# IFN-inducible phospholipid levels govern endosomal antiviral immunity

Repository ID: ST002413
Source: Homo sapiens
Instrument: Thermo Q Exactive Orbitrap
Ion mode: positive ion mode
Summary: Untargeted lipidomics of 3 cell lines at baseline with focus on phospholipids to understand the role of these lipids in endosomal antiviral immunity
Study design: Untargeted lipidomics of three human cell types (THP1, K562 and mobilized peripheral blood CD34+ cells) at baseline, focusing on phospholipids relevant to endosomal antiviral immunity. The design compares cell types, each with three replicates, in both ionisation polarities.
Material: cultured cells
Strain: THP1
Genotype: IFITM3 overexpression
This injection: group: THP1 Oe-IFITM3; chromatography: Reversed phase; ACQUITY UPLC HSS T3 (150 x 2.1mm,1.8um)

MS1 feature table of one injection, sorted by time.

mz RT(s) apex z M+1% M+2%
1464.0982 575 8.9e5 1 89 46
732.5526 576 4.0e7 1 45 11
764.5574 576 7.0e5 1 49 -
702.5424 576 6.0e5 1 39 -
832.5838 576 3.8e5 1 53 -
792.6117 577 5.9e5 1 26 -
720.5529 578 2.7e6 1 42 15
700.5714 578 1.0e6 1 50 9
705.5895 578 2.1e6 1 43 10
1490.1145 578 7.0e5 1 85 45
740.5574 578 4.5e5 1 43 -
690.5061 580 2.6e6 1 42 11
758.5680 580 3.7e7 1 47 13
766.5727 580 5.0e6 1 49 -
808.5835 580 2.6e6 1 52 -
780.5499 580 2.1e6 1 50 -
824.6265 580 5.3e5 1 52 -
816.6208 581 3.4e6 1 49 16
722.5108 582 2.0e7 1 46 -
742.5731 582 2.7e6 1 44 -
717.5899 582 7.2e5 1 46 11
1480.0699 582 6.4e5 1 95 53
740.5215 583 1.3e6 1 45 -
744.4929 583 1.1e6 1 48 11
784.5835 583 1.7e7 1 50 13
842.6367 583 1.9e6 1 55 16
834.5992 583 6.6e5 1 59 18
716.5216 584 5.4e6 1 43 11
698.5111 584 2.5e6 1 42 11
690.5423 585 2.1e6 1 41 -
806.5658 585 8.3e5 1 46 -
738.5038 585 3.6e5 1 42 -
746.5683 586 8.9e6 1 46 11
804.6209 586 7.1e5 1 49 17
1194.8168 586 5.8e5 1 87 31
1235.8431 586 3.6e5 1 71 35
692.5580 588 6.5e6 1 41 10
792.5529 588 8.4e5 1 52 -
890.6552 588 4.7e5 1 55 26
742.5374 588 5.6e6 1 46 12
716.5577 588 2.6e6 1 43 -
792.5884 588 1.1e6 1 55 -
750.6105 588 4.7e5 1 42 12
764.5195 588 4.4e5 1 43 -
772.5837 589 3.9e6 1 46 11
704.5223 590 6.7e5 1 46 -
737.5300 590 6.0e5 - - -
766.5371 591 9.6e6 1 47 -
748.5264 591 5.3e6 1 48 -
810.5987 591 1.8e6 1 55 -
788.5162 591 5.4e5 1 57 10
830.6368 591 3.9e5 1 46 17
770.5089 591 3.4e5 1 49 -
736.5265 592 1.3e6 - - -
740.5551 592 8.7e5 1 44 -
674.5109 593 4.7e6 1 41 10
731.6050 593 3.3e6 1 44 11
704.5576 593 3.1e6 1 45 -
730.5372 593 7.6e5 1 41 -
774.5412 593 4.4e5 1 55 -
718.5732 594 2.2e7 1 44 11
734.5681 594 9.8e6 1 44 11
768.5884 594 3.5e6 1 46 -
776.6261 594 1.8e6 1 50 13
792.6209 594 8.0e5 1 42 -
794.6294 594 6.8e5 1 50 -
756.5505 594 3.8e5 1 45 -
826.6422 594 3.6e5 - - -
142.1420 594 5.9e5 - - -
798.5980 594 4.7e5 1 52 -
724.5263 596 1.1e7 1 45 -
1494.1451 596 4.1e5 1 89 40
746.5111 596 3.9e5 1 41 -
782.5655 596 2.9e6 1 49 -
794.6025 596 2.4e6 1 51 -
1478.1507 596 1.1e6 1 102 54
1484.1024 596 1.1e6 1 82 47
798.5388 596 6.3e5 1 51 14
852.6556 596 3.4e5 1 54 -
760.5834 597 1.1e8 1 48 13
818.6362 597 1.5e7 1 50 15
744.5886 597 1.3e7 1 47 11
706.5731 597 2.0e6 1 44 11
730.5730 597 1.7e6 1 43 -
184.0731 597 1.6e6 1 8 -
802.6411 597 1.6e6 1 49 13
1460.1027 597 6.9e5 1 93 -
692.5218 597 3.9e5 1 36 -
700.5264 599 9.3e6 1 45 13
844.6519 599 6.2e6 1 52 15
786.5988 599 5.1e7 1 49 14
792.5521 599 2.2e6 1 48 -
808.5808 599 1.3e6 1 50 -
1478.1138 600 4.7e5 1 92 -
718.5370 601 1.4e7 1 43 11
169.1697 601 3.2e6 - - -
748.5839 601 1.4e6 1 41 -
740.5185 601 5.0e5 1 41 -
733.6210 601 4.1e5 1 40 12
130.1591 601 4.1e5 - - -
